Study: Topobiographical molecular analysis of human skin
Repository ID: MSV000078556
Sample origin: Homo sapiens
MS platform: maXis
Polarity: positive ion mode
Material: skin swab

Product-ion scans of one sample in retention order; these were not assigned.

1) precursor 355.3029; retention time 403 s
strong (>30%): 117.0690 131.0886 145.0998 153.1572 168.0541 173.1384 199.1492 285.2575 286.1582 295.2799 312.9185 313.2921 314.2951 331.2964 333.2989 341.2639

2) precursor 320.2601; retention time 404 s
strong (>30%): 145.0857 201.1475
medium (5-30%): 118.0218 146.0889 147.0968 173.0809 191.0903 192.9444 202.1497 207.0568 229.1377 303.2113 304.2191 305.2345 318.2022
weak (<5%): 219.1629 221.9042 247.1530 318.7016

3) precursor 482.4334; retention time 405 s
strong (>30%): 177.1093 283.1754 465.3776 466.3796
medium (5-30%): 113.1360 133.0862 166.9425 178.1127 190.1241 195.1199 221.1437 239.1479 249.9342 265.1615 271.2644 284.1784 285.1801 303.2004 311.2642 315.2830 401.3123 467.3825

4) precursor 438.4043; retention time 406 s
strong (>30%): 239.1487 421.3485
medium (5-30%): 107.9666 113.1338 133.0850 171.1455 177.1174 183.2086 198.8574 201.1602 207.1283 240.1525 282.1331 301.1785 302.1419 310.1636 340.2105 351.1815 399.2142 405.2870 419.2825 422.3564

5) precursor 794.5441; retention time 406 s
strong (>30%): 283.2627 791.5226 792.0290
medium (5-30%): 99.1158 111.0426 118.0973 133.0847 221.1406 284.1873 284.2684 285.2709 481.2638 496.2894 700.4012 708.4165 737.6577 790.5873 790.8815 791.5872 792.5409 792.5892 793.0382

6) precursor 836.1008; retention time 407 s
strong (>30%): 283.2627 284.2681
medium (5-30%): 111.0457 133.0859 175.0954 177.1091 178.1269 183.2136 265.1642 272.2627 348.2444 393.2130 418.2125 481.2646 525.2831 551.3078 587.4020 671.3540 739.9543 815.4470 817.5788 829.5037

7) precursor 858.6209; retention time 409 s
strong (>30%): 255.2316 283.2637
medium (5-30%): 89.0566 133.0847 195.1210 217.1028 256.2318 281.2487 284.2670 287.1485 311.2850 331.1768 437.2272 457.2238 525.2870 587.4198 631.4338 774.9900 818.4892 849.8550 850.5430 854.2133

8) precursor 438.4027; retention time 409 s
strong (>30%): 177.1092 239.1478 421.3526
medium (5-30%): 101.0570 117.1012 127.1456 133.0858 155.0105 165.0520 183.2076 195.1266 211.2070 219.1229 238.2924 240.1510 300.8852 332.0095 355.2813 356.2854 377.3394 422.3568 423.3510

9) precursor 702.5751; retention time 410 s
strong (>30%): 127.1487 133.0840 177.1132 189.0372 215.0658 245.1264 283.2632 284.2632 318.2053 365.1341 391.2419 399.2578 437.2389 643.0427 670.7203 685.4127 685.5049 686.5060 695.9705 697.4385 700.0643
medium (5-30%): 476.1982

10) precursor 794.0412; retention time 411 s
strong (>30%): 283.2628
medium (5-30%): 133.0865 284.2674 287.1501 327.2002 331.1699 437.2318 481.2653 752.4470 752.9587 790.5874 791.5266 792.0234 792.5276
weak (<5%): 455.3340 527.4901 738.9223 753.3571 763.4807 786.5270 790.9939 791.6087

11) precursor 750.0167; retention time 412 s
strong (>30%): 283.2632 747.4965 747.9983
medium (5-30%): 105.0655 177.1129 235.2458 239.1508 261.1335 284.2664 400.2840 503.0629 525.2938 552.5996 617.3464 663.6448 732.5646 738.9873 739.4899 741.4678 742.4725 747.4211 748.5049

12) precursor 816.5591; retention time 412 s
strong (>30%): 283.2641 284.2666 813.5357 814.0406
medium (5-30%): 121.0870 133.0830 144.0743 155.0694 255.2291 285.2654 305.1633 393.2010 413.4493 696.8760 720.1443 760.4589 774.4791 774.9702 776.8000 777.8587 814.5474 815.0430

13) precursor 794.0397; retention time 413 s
strong (>30%): 283.2618 791.5233 792.0237 792.5302
medium (5-30%): 131.0749 133.0849 239.2387 269.1323 283.8690 284.2638 287.1443 325.9335 327.2032 353.1724 622.2557 727.4177 753.4601 756.8092 782.9993 784.0052 790.5928 790.7082

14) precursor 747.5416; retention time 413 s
strong (>30%): 283.2638
medium (5-30%): 133.0852 162.0898 186.0885 243.1242 284.2643 420.2397 422.2106 437.2283 459.2962 481.2549 501.2249 588.5446 601.0982 613.3115 675.8794 708.9271 738.9883 739.4557 739.4948 740.9985 741.9489

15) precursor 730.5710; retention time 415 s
strong (>30%): 255.2305 283.2636 728.4548
medium (5-30%): 95.0861 109.0986 159.0640 177.1099 256.2362 281.2521 284.2651 285.2675 327.1996 598.2207 623.3868 705.9208 713.4995 719.4491 719.9503 720.4449 720.9454 727.9587 728.9551

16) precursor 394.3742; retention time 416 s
strong (>30%): 195.1220 377.3267
medium (5-30%): 107.9667 133.0865 135.0977 142.9405 149.0213 151.0980 177.1108 183.2104 187.1505 196.1249 203.0143 209.1390 227.1203 243.2190 347.2953 353.1859 378.3315 379.3410

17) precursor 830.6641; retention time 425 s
strong (>30%): 157.1252 175.1322 177.1127 215.1636 216.1663 219.0905 281.2386 331.2128 350.9764 414.0308 415.2292 427.7844 618.6847 668.8112 678.4709 688.3721 739.9647 793.5474 813.6055 819.5347 820.9741 826.0119

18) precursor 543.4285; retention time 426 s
strong (>30%): 534.8871 535.3888 537.3556
medium (5-30%): 133.0842 151.1047 177.1050 199.1491 222.9983 230.1535 295.6916 314.6899 352.2479 384.7374 421.2470 431.2995 454.7951 475.0623 535.8932 537.8604 539.3594 540.4496 540.6622

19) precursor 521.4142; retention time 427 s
strong (>30%): 512.8735 513.3738 515.8464
medium (5-30%): 98.0675 99.0524 102.0688 206.1507 221.1346 223.1496 265.1062 298.1703 309.1908 320.1872 327.7592 337.1077 382.0316 417.2354 417.7488 472.8372 513.8752 515.3498 516.3373

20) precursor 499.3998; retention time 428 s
strong (>30%): 490.8572 491.3589 491.8564 493.3348
medium (5-30%): 102.0669 124.0804 127.1442 133.0859 177.1118 221.1394 276.1541 320.1767 330.2440 395.2333 450.8182 479.3880 492.8745 493.8380 493.9446 494.3445 497.3513 497.8850

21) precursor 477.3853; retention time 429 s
strong (>30%): 468.8433 469.3494 471.3225
medium (5-30%): 109.1017 133.0871 135.1232 141.1185 219.1378 232.0516 276.1617 333.1808 362.2136 362.7280 370.7386 424.8247 428.8027 459.2878 460.8358 469.8454 470.3396 471.8269 472.3363

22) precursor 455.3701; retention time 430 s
strong (>30%): 446.8308 447.3305 447.8313 449.3097 449.8091
medium (5-30%): 102.0709 133.0849 175.0007 177.1142 190.1213 230.1474 275.2166 294.1264 308.2269 318.6985 348.7172 351.2002 351.7294 437.2425 438.3189 438.8177 439.3260

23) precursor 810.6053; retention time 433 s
strong (>30%): 157.9975 177.1136 284.2607 291.2180 293.1857 307.2639 313.2135 331.2055 337.1003 353.3006 356.2365 463.7719 527.2973 551.3325 610.6304 682.9160 694.3207 771.9461 806.6074 807.0370 807.6138 808.0087

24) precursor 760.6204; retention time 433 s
strong (>30%): 109.0971 118.0929 133.0863 173.1509 177.1136 184.8996 265.1676 309.1821 311.2988 329.3031 382.0004 398.6935 423.2115 445.3551 509.0324 725.5359 743.4134 743.5557 744.5668 745.5399 751.1636 756.7810

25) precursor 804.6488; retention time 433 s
strong (>30%): 133.0847 171.1349 219.1110 267.1657 274.8932 277.0897 283.1624 285.2726 329.2093 353.2042 365.2044 403.2520 427.2458 485.8080 746.0993 750.7933 777.0200 785.8623 787.5743 788.5704 797.5085 798.0312

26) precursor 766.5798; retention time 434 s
strong (>30%): 133.0840 176.7910 190.1239 311.2077 311.2890 371.6996 467.7538 525.2873 563.9287 596.8984 720.4149 747.5941 753.9726 754.0217 755.9775 762.5888 763.5209 763.5826 764.0070 764.4205 764.6097

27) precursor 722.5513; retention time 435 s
strong (>30%): 133.0864 173.1164 177.1047 203.8989 236.1641 283.2626 302.2108 347.2765 378.3102 436.2142 506.5104 539.2205 687.4387 699.3751 701.5323 710.9477 716.9879 718.5517 719.0070 719.5545 719.6575 719.9348

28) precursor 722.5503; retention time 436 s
strong (>30%): 117.0882 217.9266 221.1354 233.1671 251.1202 253.1153 258.1664 267.2664 283.2694 312.2979 363.2881 377.2319 558.1599 640.4484 702.5624 714.0306 715.5721 715.9445 718.5500 719.4225 719.5759 720.4891

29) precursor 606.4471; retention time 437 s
strong (>30%): 283.2639
medium (5-30%): 131.0679 166.0905 177.1176 284.2690 311.2928 335.1939 337.0974 339.1732 404.7025 409.1019 446.9383 458.2865 561.8438 583.7354 597.8980 598.0551 598.8995 599.4219 600.0451 602.7413 604.4288

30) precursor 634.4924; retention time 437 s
strong (>30%): 133.0847 283.2591 311.2934 373.2486 614.4931 631.4221 631.9029 632.4118
medium (5-30%): 113.0617 147.0098 171.0361 247.0849 296.1549 312.2957 327.1942 334.7790 337.8746 356.2927 362.6972 504.2843 616.6685 627.3887

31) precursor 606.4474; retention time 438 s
strong (>30%): 283.2624 284.2633
medium (5-30%): 124.0826 137.0598 147.1088 173.0808 235.1053 311.2933 327.2773 337.1039 471.2424 558.7807 569.8083 597.7153 597.8976 598.0361 598.4079 600.1822 600.3821 600.8740 603.4020 604.4221

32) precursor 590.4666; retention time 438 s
strong (>30%): 283.2619 284.2682 579.3730
medium (5-30%): 100.9951 124.0782 188.1009 196.0943 222.2419 276.1508 281.2422 321.2235 371.2363 438.2391 471.2393 473.3089 578.3655 578.8696 586.8794 587.3742 587.8856 588.3758 588.9185

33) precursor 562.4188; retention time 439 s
strong (>30%): 283.2623
medium (5-30%): 122.0667 133.0857 284.2661 285.2678 553.8750 554.3740 554.8764 556.3453
weak (<5%): 95.0863 115.0876 129.0569 131.0703 138.0928 155.0714 173.0808 307.6861 317.2024 525.2883 529.3908 557.3572 557.7330

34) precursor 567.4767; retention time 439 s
strong (>30%): 283.2644 284.2671
medium (5-30%): 117.0905 133.0863 177.1150 188.1008 221.1366 241.2669 265.1581 274.1405 287.8354 296.1563 305.1586 329.3040 349.1894 371.2227 437.7355 556.3497 557.3494 557.9913 564.8662 565.3605

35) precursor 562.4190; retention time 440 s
strong (>30%): 283.2632 553.8750
medium (5-30%): 111.0812 117.0904 233.1748 276.3026 284.2172 284.2638 285.2707 291.7204 292.2164 347.1579 403.2480 454.7862 463.2413 498.3285 503.2448 525.3180 554.3765 554.8707 556.3525 556.8542

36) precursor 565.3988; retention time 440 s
strong (>30%): 283.2637 562.8914
medium (5-30%): 113.0597 175.1308 239.2416 284.2670 285.2730 350.2244 351.1924 413.2868 434.7952 496.0011 553.8730 554.3749 555.3785 556.3524 556.7987 556.8472 557.8594 562.3842 563.1217 563.3937

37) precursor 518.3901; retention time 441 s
strong (>30%): 283.2627 509.8483 510.3488 512.3266
medium (5-30%): 111.0445 116.0686 123.1144 133.0846 137.0597 174.0892 281.2454 284.2648 285.2657 294.1740 296.1448 318.6700 377.2012 455.1765 510.8532 511.5792 512.8287 513.3272

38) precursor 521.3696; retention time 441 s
strong (>30%): 283.2630 284.2666 512.3268
medium (5-30%): 95.0841 285.2786 327.2915 509.8452 510.3424 510.8523 512.8286 513.3287 513.8301 518.3616 518.8616 519.3621
weak (<5%): 111.0477 124.1202 196.0803 196.1193 274.1324 305.1593 518.9728

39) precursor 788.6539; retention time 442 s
strong (>30%): 133.0855 165.0954 173.1521 231.1987 232.2003 287.1610 289.2354 311.2920 403.2761 413.8408 424.3291 435.2888 495.8507 525.6873 541.3918 581.8542 777.0369 778.9889 785.4613 785.9952 786.5052 786.5912

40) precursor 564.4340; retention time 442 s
strong (>30%): 283.2646
medium (5-30%): 133.0840 284.2666 291.2096 555.8895 556.3881 556.8952 558.3611 558.8640 562.8998
weak (<5%): 118.0950 142.1072 159.1893 173.1565 233.1714 321.2445 361.9366 458.3163 490.7238 500.8613 523.3187 553.8656

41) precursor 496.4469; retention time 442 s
strong (>30%): 283.2644 284.2679 479.3949
medium (5-30%): 111.0456 115.0726 125.1367 133.0853 137.0596 139.1460 161.0939 177.1093 194.0753 216.0873 241.0099 263.1489 266.1721 283.1746 285.2753 371.1941 480.3997 481.3961 487.8371

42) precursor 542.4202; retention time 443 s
strong (>30%): 283.2629 533.8770
medium (5-30%): 133.0842 276.1472 284.2645 479.8883 534.3766 534.8820 536.3538 536.8596 540.4462
weak (<5%): 87.0455 155.0995 295.7000 310.2018 348.7673 406.2518 418.8343 457.2800 525.2814 535.8755 540.8697

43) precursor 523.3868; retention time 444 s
strong (>30%): 283.2632 284.2638 514.3400 520.3758 520.8804
medium (5-30%): 177.1102 283.3069 285.2641 351.2411 511.8665 512.3658 512.8724 513.3651 514.8398 515.3515 521.3791 521.8766
weak (<5%): 232.1336 266.1627 274.1782 287.1858 478.0482

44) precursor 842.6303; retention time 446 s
strong (>30%): 283.2634
medium (5-30%): 284.2646 431.9110 515.2580 591.2963 793.8536 825.5545 826.5654 827.5477 839.4904
weak (<5%): 99.0802 111.0458 115.1133 169.8890 173.1552 199.0903 208.1368 231.1923 500.2794 709.3273 839.1323 841.1069

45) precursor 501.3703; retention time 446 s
strong (>30%): 283.2636
medium (5-30%): 103.0192 133.0836 177.0863 196.0805 284.2646 285.2676 355.1196 370.7310 371.8036 471.3043 472.0167 489.8500 490.3551 492.2496 492.3287 492.8335 493.3300 493.8389 498.3669 498.8637 499.3673

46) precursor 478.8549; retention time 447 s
strong (>30%): 283.2624
medium (5-30%): 122.0601 133.0879 177.1111 185.8906 210.1234 239.2404 276.1574 284.2657 314.3056 375.1924 377.2169 390.8057 415.3419 463.8060 467.8474 468.3339 470.3184 470.8185 471.3155 476.3531 476.8550

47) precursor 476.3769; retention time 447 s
strong (>30%): 283.2628 470.8186
medium (5-30%): 109.0996 133.0846 148.9617 226.9525 243.8612 259.0971 284.2647 285.2239 295.6935 337.1444 340.8342 356.9877 451.3630 459.2707 467.8375 468.3398 468.8401 470.3174 471.3127 471.8312

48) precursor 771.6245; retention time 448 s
strong (>30%): 173.1531 231.1948
medium (5-30%): 115.1111 117.0909 174.1560 175.1327 233.1764 289.2367 291.2162 348.2804
weak (<5%): 116.1143 232.1992 249.2044 290.2388 347.2788 349.2596 405.3189 407.2928

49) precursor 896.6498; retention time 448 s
strong (>30%): 283.2653 284.2664 285.2716 715.3539 875.6245 891.6279 892.6384 893.6519
medium (5-30%): 155.0673 254.1380 269.7226 487.3076 639.3566 640.3651 759.4796 863.9031 887.8799 894.0105 894.6375

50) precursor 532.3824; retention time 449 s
strong (>30%): 435.3685 436.3657 452.3950
medium (5-30%): 101.0570 195.1209 221.1345 255.2422 264.8633 281.0285 292.1993 296.1515 310.2776 316.1938 329.3086 353.2968 375.1881 384.2068 419.3186 451.7216 453.3984 529.3973 530.3326

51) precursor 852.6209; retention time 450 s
strong (>30%): 109.0269 173.1514 199.1014 252.2086 283.2690 284.2644 285.2742 330.2079 559.2960 595.3306 681.2239 848.6190 849.6278

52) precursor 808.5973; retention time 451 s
strong (>30%): 111.0478 187.1096 215.1212 233.1825 283.2605 284.2628 431.2333 735.3805 804.6045 805.6113 806.6050

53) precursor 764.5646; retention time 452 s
strong (>30%): 216.1255 283.2689 285.2641 286.2623 294.9418 403.2682 507.2812 508.2726 753.9949 760.5651 761.0373 761.4926 761.5859

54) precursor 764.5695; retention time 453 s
strong (>30%): 113.0597 145.0134 168.1158 175.0374 215.1444 275.9788 285.2668 311.2884 314.8625 315.1589 373.3190 441.2252 463.2542 500.0565 539.7885 597.3038 705.4188 726.9346 742.2758 755.4692 761.5565 762.9139

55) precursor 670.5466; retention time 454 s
strong (>30%): 283.2629 284.2651
medium (5-30%): 133.0906 146.0928 545.4087 546.4180 589.4321 590.4419 653.4874 654.4819 655.5000
weak (<5%): 133.9539 167.1531 233.1794 275.1277 283.3113 285.2842 591.4473 620.4515 668.1379 668.3024 668.3949

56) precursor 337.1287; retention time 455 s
strong (>30%): 151.0912 184.8916 226.9104 272.8764 295.1644

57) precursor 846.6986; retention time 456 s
strong (>30%): 115.1098 173.1529 175.1298 231.1942 232.1998 829.6139
medium (5-30%): 166.1316 174.1600 251.1833 290.2385 322.1111 355.2466 498.7013 541.3878 638.0609 691.3674 779.2051 797.3069 830.5607 830.6403 842.6078 845.0797

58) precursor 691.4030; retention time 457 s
strong (>30%): 221.1316 287.1462 314.1432 382.2686 549.2106 571.1136 571.4178 582.0363 592.4488 611.4746
medium (5-30%): 177.1098 177.1401 195.0559 267.2079 283.2628 307.1037 311.2773 313.3086 339.9023 560.7416 589.4302 689.8124

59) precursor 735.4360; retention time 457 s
strong (>30%): 615.4427 616.4489
medium (5-30%): 133.0878 141.9296 161.1166 230.9865 233.1642 239.0796 263.2319 283.1030 287.1542 331.2273 349.2539 356.2740 358.2545 367.2780 371.3164 376.2403 449.4807 522.3693 528.4074 654.3801

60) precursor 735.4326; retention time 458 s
strong (>30%): 239.0896 391.2819 571.4161 615.4451 616.4471 633.4504 635.4585 655.4996
medium (5-30%): 173.1532 175.1288 188.1036 233.1947 234.1430 289.2234 349.2654 410.1405 502.5630 525.8563 544.3901 597.8466 617.4400 634.4599
